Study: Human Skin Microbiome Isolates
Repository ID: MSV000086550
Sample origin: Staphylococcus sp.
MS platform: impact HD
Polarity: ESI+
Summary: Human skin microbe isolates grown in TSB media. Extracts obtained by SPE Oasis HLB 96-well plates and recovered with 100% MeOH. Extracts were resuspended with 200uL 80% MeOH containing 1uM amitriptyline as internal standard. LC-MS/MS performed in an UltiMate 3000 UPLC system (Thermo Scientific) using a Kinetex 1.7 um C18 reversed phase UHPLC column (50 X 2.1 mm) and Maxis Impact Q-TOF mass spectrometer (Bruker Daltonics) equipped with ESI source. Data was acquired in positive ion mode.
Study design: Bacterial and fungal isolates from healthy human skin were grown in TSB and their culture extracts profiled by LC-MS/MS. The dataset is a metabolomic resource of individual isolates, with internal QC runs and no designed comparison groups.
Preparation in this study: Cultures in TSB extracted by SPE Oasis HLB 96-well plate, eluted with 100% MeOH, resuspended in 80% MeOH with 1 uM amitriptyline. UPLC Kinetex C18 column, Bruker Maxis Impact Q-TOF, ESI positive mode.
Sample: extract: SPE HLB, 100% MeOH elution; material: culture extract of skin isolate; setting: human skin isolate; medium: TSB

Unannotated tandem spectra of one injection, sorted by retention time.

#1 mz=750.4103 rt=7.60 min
709.3824 100; 710.3873 38; 711.3846 52; 712.3854 16; 713.3902 7

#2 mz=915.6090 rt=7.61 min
299.2440 2; 341.2980 1; 552.5073 2; 631.3336 3; 645.3424 4;
646.3513 1; 673.3765 3; 687.3943 2; 855.2109 3; 857.2114 2;
915.6083 100

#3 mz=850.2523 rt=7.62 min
223.0453 21; 281.0371 12; 284.9961 12; 299.0481 33; 300.0497 11;
355.0600 100; 356.0597 36; 357.0575 20; 359.0183 31; 360.0194 11;
371.0917 33; 372.0927 13; 373.0842 11; 429.0816 20

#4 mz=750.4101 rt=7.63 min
709.3831 100; 710.3845 50; 711.3831 58; 712.3859 21; 713.3845 6

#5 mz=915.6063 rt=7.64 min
299.2407 2; 645.3450 5; 646.3536 2; 673.3817 4; 855.2034 4;
856.2141 4; 857.2141 3; 913.5940 1; 913.6918 2; 915.6085 100

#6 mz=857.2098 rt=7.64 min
223.0456 5; 299.0504 7; 355.0611 11; 356.0596 4; 357.0585 11;
358.0577 5; 361.0175 4; 855.2108 100; 857.2101 51

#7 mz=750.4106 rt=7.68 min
709.3832 100; 710.3859 51; 711.3813 52; 712.3834 19

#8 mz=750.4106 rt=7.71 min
709.3831 100; 710.3875 49; 711.3826 54; 712.3854 22

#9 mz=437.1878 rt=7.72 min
181.0561 6; 267.1021 6; 303.1096 5; 435.1911 5; 437.1862 100

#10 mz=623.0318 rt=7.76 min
289.9293 9; 331.9427 15; 351.9504 9; 393.9625 25; 413.9706 16;
415.9648 14; 455.9826 22; 457.9785 7; 475.9897 24; 477.9853 38;
540.0046 100; 541.0062 10; 558.0150 33; 623.0318 80

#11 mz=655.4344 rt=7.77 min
169.1102 5; 244.1113 19; 255.1191 9; 417.2231 4; 443.2827 7;
445.2651 34; 446.2747 10; 460.2907 100; 461.2932 44; 462.2944 5;
653.5087 5; 655.4317 94

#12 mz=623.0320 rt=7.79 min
289.9292 9; 331.9432 11; 351.9508 9; 393.9628 24; 413.9689 19;
415.9646 14; 455.9830 21; 457.9773 5; 475.9898 25; 477.9848 36;
540.0035 100; 541.0071 9; 558.0141 30; 623.0320 80

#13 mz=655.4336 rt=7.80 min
185.1387 4; 228.1291 4; 244.1129 21; 245.1186 5; 255.1200 4;
310.2028 4; 321.1275 3; 445.2649 19; 446.2678 5; 460.2903 82;
461.2963 33; 537.4832 4; 655.4340 100

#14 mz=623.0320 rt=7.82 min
289.9280 7; 331.9435 14; 351.9514 9; 393.9631 28; 413.9700 14;
415.9657 12; 455.9820 21; 457.9782 7; 475.9903 25; 477.9855 43;
540.0043 100; 541.0075 8; 558.0156 35; 623.0308 84

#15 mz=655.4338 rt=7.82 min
185.1432 6; 197.1075 6; 244.1117 18; 245.0997 8; 427.2449 4;
445.2667 29; 446.2714 8; 460.2920 100; 461.2950 30; 478.3005 5;
653.3624 4; 653.4907 5; 655.4353 82

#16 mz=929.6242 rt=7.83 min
299.2429 2; 566.5138 2; 645.3420 7; 646.3493 2; 647.3574 1;
687.3976 3; 926.4758 2; 929.6243 100

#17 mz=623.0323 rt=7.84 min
289.9282 7; 331.9425 13; 351.9490 8; 393.9617 24; 413.9702 14;
415.9649 18; 455.9824 19; 457.9797 6; 475.9894 22; 477.9847 39;
540.0035 100; 541.0066 9; 558.0153 31; 623.0317 77

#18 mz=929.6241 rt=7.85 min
299.2404 2; 645.3466 3; 646.3472 2; 687.4028 2; 929.6217 100

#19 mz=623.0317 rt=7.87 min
289.9296 8; 331.9427 11; 351.9506 8; 353.9482 6; 393.9628 23;
413.9694 15; 415.9654 11; 455.9829 17; 475.9902 21; 477.9854 40;
540.0037 100; 541.0050 9; 558.0161 29; 623.0314 79

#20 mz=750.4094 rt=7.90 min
709.3817 100; 710.3857 52; 711.3815 55; 712.3846 22; 713.3866 5

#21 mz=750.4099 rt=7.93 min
709.3817 100; 710.3860 52; 711.3815 60; 712.3855 25; 713.3831 4

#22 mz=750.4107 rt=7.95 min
709.3823 100; 710.3871 48; 711.3812 60; 712.3848 22

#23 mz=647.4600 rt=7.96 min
147.0909 8; 189.1444 3; 244.1146 3; 291.1013 10; 292.1041 3;
347.1656 16; 348.1696 3; 403.2300 4; 441.2855 15; 442.2881 7;
591.3982 4; 608.4210 9; 609.4208 3; 647.4590 100

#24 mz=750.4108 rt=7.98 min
283.2484 5; 311.2830 5; 709.3821 100; 710.3857 50; 711.3824 57;
712.3855 23

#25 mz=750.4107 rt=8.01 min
283.2501 10; 311.2821 8; 709.3820 100; 710.3852 53; 711.3820 59;
712.3838 23; 713.3852 4

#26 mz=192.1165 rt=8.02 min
79.0173 14; 103.0219 26; 105.0373 100; 106.0394 6; 107.0166 5

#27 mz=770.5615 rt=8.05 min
283.2484 66; 284.2498 9; 311.2824 100; 312.2877 19; 340.3114 29;
341.3146 13; 342.3195 5; 368.3446 28; 369.3427 10; 380.3073 8;
408.3360 8; 646.5607 4; 647.5811 7; 770.5649 45

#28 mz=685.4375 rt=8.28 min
685.4373 100

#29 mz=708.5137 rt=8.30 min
439.2021 16; 440.2014 9; 495.2623 84; 496.2647 30; 497.2670 9;
551.3259 100; 552.3297 38; 553.3308 14; 607.3892 80; 608.3965 43;
609.3982 7; 663.4539 61; 664.4586 37; 665.4656 8

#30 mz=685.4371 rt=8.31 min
685.4367 100

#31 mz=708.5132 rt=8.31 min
439.1975 16; 440.1975 5; 495.2634 100; 496.2653 33; 497.2667 6;
551.3254 92; 552.3268 32; 553.3315 11; 607.3896 87; 608.3937 37;
609.3954 7; 663.4543 65; 664.4603 32; 665.4667 6

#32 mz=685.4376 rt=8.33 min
685.4376 100

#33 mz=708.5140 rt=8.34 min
439.1986 17; 440.1993 6; 495.2632 89; 496.2664 25; 497.2674 5;
551.3262 100; 552.3293 43; 553.3348 9; 607.3925 95; 608.3927 43;
609.3955 8; 663.4548 55; 664.4572 34; 665.4584 10

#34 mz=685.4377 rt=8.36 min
685.4376 100

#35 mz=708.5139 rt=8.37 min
439.1974 18; 440.1945 5; 495.2637 95; 496.2653 32; 497.2797 6;
551.3270 100; 552.3273 44; 553.3303 8; 607.3909 92; 608.3943 43;
609.3973 10; 663.4535 55; 664.4589 35; 665.4639 6

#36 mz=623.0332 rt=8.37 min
289.9315 8; 331.9441 11; 351.9522 8; 393.9626 20; 413.9722 13;
415.9658 14; 455.9841 25; 457.9847 8; 475.9899 23; 477.9867 45;
540.0035 99; 541.0045 9; 558.0127 32; 623.0314 100

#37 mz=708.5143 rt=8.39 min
439.1977 15; 440.2017 5; 495.2619 98; 496.2654 31; 551.3259 100;
552.3340 34; 553.3350 4; 607.3921 89; 608.3939 36; 609.3975 9;
663.4556 58; 664.4592 33; 665.4741 6

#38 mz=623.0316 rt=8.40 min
289.9309 7; 331.9443 12; 351.9494 9; 373.9541 8; 393.9631 29;
413.9694 15; 415.9668 12; 455.9808 26; 475.9876 24; 477.9847 42;
540.0057 93; 541.0088 13; 558.0161 36; 623.0319 100

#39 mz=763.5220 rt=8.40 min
101.0379 100; 102.0403 8; 102.0964 8; 226.9331 4; 495.2654 8;
496.2683 4; 551.3271 13; 552.3250 4; 607.3933 7; 608.3907 4;
663.4495 18

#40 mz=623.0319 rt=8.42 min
289.9286 11; 331.9421 9; 351.9510 8; 393.9661 20; 413.9687 12;
415.9631 15; 455.9807 15; 457.9817 7; 475.9893 18; 477.9841 35;
540.0043 100; 541.0042 9; 558.0141 30; 623.0305 87

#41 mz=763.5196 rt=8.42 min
101.0385 100; 102.0375 5; 102.0950 11; 439.1950 4; 470.9701 4;
495.2632 14; 551.3224 9; 552.3284 5; 607.3896 9; 608.3993 9;
663.4541 7

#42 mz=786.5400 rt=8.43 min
105.0378 66; 106.0410 10; 122.0664 77; 123.0677 9; 124.0571 100;
125.0594 9; 495.2613 37; 496.2680 12; 551.3264 63; 552.3330 27;
607.3914 52; 608.3963 28; 663.4528 51; 664.4598 21

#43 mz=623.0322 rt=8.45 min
289.9310 8; 331.9446 9; 351.9499 7; 353.9452 6; 393.9631 24;
413.9670 10; 415.9690 8; 455.9846 19; 457.9776 6; 475.9876 15;
477.9850 32; 540.0029 100; 558.0148 30; 623.0309 80

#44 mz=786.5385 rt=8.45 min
105.0375 62; 122.0664 57; 124.0572 100; 125.0610 15; 439.1998 9;
495.2608 41; 496.2685 12; 551.3279 45; 552.3286 22; 607.3886 52;
608.3927 19; 663.4541 48; 664.4597 27; 665.4575 6

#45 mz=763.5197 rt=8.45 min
101.0375 100; 102.0938 14; 311.1335 5; 495.2564 9; 496.2597 5;
551.3295 11; 552.3371 5; 607.3961 6

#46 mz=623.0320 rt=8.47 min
274.9171 9; 289.9346 12; 331.9430 14; 351.9478 9; 393.9633 31;
413.9728 15; 415.9656 21; 455.9807 23; 475.9903 22; 477.9856 38;
540.0034 100; 541.0065 13; 558.0146 34; 623.0316 85

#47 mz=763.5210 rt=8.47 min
101.0378 100; 102.0413 7; 102.0943 15; 495.2630 15; 496.2637 5;
551.3305 13; 552.3300 5; 607.3816 9; 663.4675 8

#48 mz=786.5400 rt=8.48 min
105.0375 60; 122.0666 55; 124.0570 100; 125.0597 8; 439.2009 9;
495.2623 53; 496.2668 12; 551.3304 53; 552.3329 27; 607.3898 51;
608.3928 16; 609.3985 8; 663.4567 40; 664.4585 17

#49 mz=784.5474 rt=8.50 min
105.0373 47; 122.0668 48; 123.0653 5; 124.0571 100; 439.1999 10;
495.2633 40; 496.2717 11; 497.2638 5; 551.3287 57; 552.3318 21;
607.3917 55; 608.3945 21; 663.4527 35; 664.4611 17

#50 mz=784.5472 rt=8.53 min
105.0373 47; 122.0669 63; 123.0693 8; 124.0575 100; 125.0618 5;
495.2619 40; 496.2632 10; 551.3273 52; 552.3334 20; 607.3908 45;
608.3935 27; 663.4556 37; 664.4528 15; 665.4541 4

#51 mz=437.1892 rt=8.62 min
123.0135 6; 237.0920 6; 267.0915 9; 435.1937 10; 435.2550 6;
437.1869 100

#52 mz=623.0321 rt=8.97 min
158.9384 9; 289.9296 9; 329.9434 7; 331.9419 19; 393.9637 22;
413.9674 10; 415.9629 14; 455.9817 22; 475.9906 26; 477.9870 31;
540.0048 100; 541.0013 10; 558.0166 35; 623.0308 87

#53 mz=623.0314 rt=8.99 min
289.9278 7; 331.9442 15; 351.9485 11; 353.9488 10; 393.9630 21;
413.9683 10; 415.9660 16; 455.9828 18; 475.9912 21; 477.9852 38;
540.0038 100; 541.0072 7; 558.0195 44; 623.0305 86

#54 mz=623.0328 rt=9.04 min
287.9366 6; 331.9420 9; 351.9531 6; 393.9627 24; 413.9702 15;
415.9655 13; 455.9822 17; 457.9781 10; 475.9903 23; 477.9856 41;
540.0033 100; 541.0070 11; 558.0156 30; 623.0302 86

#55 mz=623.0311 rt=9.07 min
289.9307 9; 331.9448 11; 351.9500 13; 393.9615 28; 413.9701 14;
415.9641 17; 455.9825 19; 457.9787 6; 475.9875 28; 477.9865 45;
540.0038 100; 541.0092 8; 558.0151 29; 623.0315 82

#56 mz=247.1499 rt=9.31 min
107.0279 7; 124.0573 100; 125.0606 7; 148.0605 24; 165.0893 10

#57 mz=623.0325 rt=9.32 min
289.9304 7; 331.9434 10; 351.9506 7; 393.9618 26; 413.9701 12;
415.9670 15; 455.9826 21; 457.9832 7; 475.9898 25; 477.9848 36;
540.0044 100; 541.0071 11; 558.0153 33; 623.0313 97

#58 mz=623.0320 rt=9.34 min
269.9232 6; 289.9309 8; 331.9430 11; 351.9500 11; 393.9630 25;
413.9702 16; 415.9662 14; 455.9822 19; 475.9892 25; 477.9849 43;
540.0040 100; 541.0057 9; 558.0149 30; 623.0323 81

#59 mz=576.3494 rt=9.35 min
110.0396 46; 116.0398 14; 178.1113 25; 183.1265 73; 211.1246 83;
212.1278 14; 223.1363 100; 224.1397 23; 229.1344 13; 251.1333 87;
252.1361 11; 326.1952 40; 461.2834 17; 576.3469 15

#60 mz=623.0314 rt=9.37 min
289.9304 7; 331.9430 13; 351.9514 9; 393.9632 27; 413.9683 12;
415.9668 16; 455.9835 21; 457.9785 8; 475.9890 31; 477.9851 41;
540.0036 97; 541.0060 10; 558.0155 33; 623.0305 100

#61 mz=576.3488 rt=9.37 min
110.0397 37; 116.0393 15; 138.0380 13; 178.1099 16; 183.1272 75;
184.1298 15; 211.1247 71; 223.1363 100; 224.1390 13; 229.1353 14;
251.1330 61; 252.1373 18; 326.1966 44; 576.3442 18

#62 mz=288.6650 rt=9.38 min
70.0266 23; 86.0608 7; 110.0397 100; 111.0426 10; 116.0395 38;
117.0463 5; 138.0381 11; 166.9618 7; 178.1112 46; 181.0844 5;
223.1366 55; 224.1394 10; 251.1351 27

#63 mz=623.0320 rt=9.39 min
289.9298 8; 290.9127 6; 331.9427 13; 351.9497 9; 393.9640 22;
413.9680 14; 415.9667 12; 455.9807 19; 475.9886 24; 477.9852 39;
540.0040 100; 541.0043 8; 558.0146 31; 623.0325 81

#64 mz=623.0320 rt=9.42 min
289.9301 6; 331.9435 13; 351.9507 11; 393.9627 26; 413.9702 14;
415.9639 15; 455.9827 23; 457.9783 7; 475.9893 27; 477.9840 40;
540.0036 100; 541.0067 9; 558.0150 35; 623.0321 92

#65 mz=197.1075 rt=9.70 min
70.0259 38; 70.9197 16; 72.9007 22; 98.0270 59; 114.9168 16;
124.0827 60; 132.9292 99; 141.1115 19; 142.9263 34; 150.9417 53;
153.0393 23; 154.0473 100; 169.1082 41; 197.1079 59

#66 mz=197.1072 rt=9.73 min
70.0257 34; 72.8991 32; 98.0263 40; 100.0422 19; 124.0828 42;
132.9300 70; 141.1115 12; 142.9261 17; 150.9425 31; 153.0394 20;
154.0483 100; 155.9489 14; 169.1095 33; 197.1073 60

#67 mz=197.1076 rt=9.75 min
70.0265 62; 72.0416 17; 72.8984 14; 98.0266 58; 114.9160 14;
124.0823 62; 132.9293 73; 141.1111 15; 142.9280 35; 150.9422 31;
153.0387 14; 154.0478 100; 169.1096 34; 197.1064 48

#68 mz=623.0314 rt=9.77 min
289.9303 8; 331.9436 14; 351.9514 10; 393.9632 26; 413.9706 17;
415.9655 14; 455.9824 21; 457.9790 7; 475.9895 24; 477.9854 38;
540.0040 100; 541.0066 9; 558.0151 33; 623.0317 83

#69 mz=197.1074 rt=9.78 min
70.0264 33; 72.8986 11; 98.0268 48; 111.9536 12; 124.0825 49;
132.9298 61; 136.9908 13; 142.9274 23; 150.9429 43; 153.0398 21;
154.0479 100; 155.0494 12; 169.1096 32; 197.1080 39

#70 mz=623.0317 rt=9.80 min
289.9299 8; 331.9426 15; 351.9508 8; 393.9630 24; 413.9695 14;
415.9658 15; 455.9826 20; 457.9778 7; 475.9889 25; 477.9848 38;
540.0042 100; 541.0060 10; 558.0146 32; 623.0312 90

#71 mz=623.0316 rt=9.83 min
289.9296 7; 331.9428 12; 351.9507 8; 393.9623 25; 413.9702 15;
415.9656 15; 455.9827 18; 457.9792 6; 475.9888 23; 477.9847 40;
540.0035 100; 541.0065 9; 558.0146 33; 623.0316 85

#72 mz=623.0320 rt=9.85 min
289.9291 9; 331.9426 13; 351.9497 10; 393.9620 26; 413.9693 16;
415.9647 16; 455.9820 22; 457.9779 7; 475.9892 24; 477.9842 38;
540.0033 100; 541.0055 9; 558.0140 34; 623.0312 81

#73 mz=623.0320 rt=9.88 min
289.9292 8; 331.9430 14; 351.9501 10; 393.9623 25; 413.9702 14;
415.9656 15; 455.9830 22; 457.9782 6; 475.9897 23; 477.9849 38;
540.0035 100; 541.0065 10; 558.0147 33; 623.0319 80

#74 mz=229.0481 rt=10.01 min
98.9423 23; 106.9766 36; 116.9816 48; 118.9790 19; 122.9934 43;
124.9894 54; 130.9723 17; 134.9951 100; 136.9907 57; 155.0023 31;
161.0139 46; 173.0144 19; 181.0740 16; 209.0401 44

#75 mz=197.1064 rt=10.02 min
70.0263 47; 72.0424 17; 72.8991 12; 98.0258 43; 124.0813 54;
124.9892 15; 132.9289 43; 141.1113 23; 142.9252 12; 150.9421 33;
153.0383 12; 154.0471 100; 169.1080 34; 197.1072 42
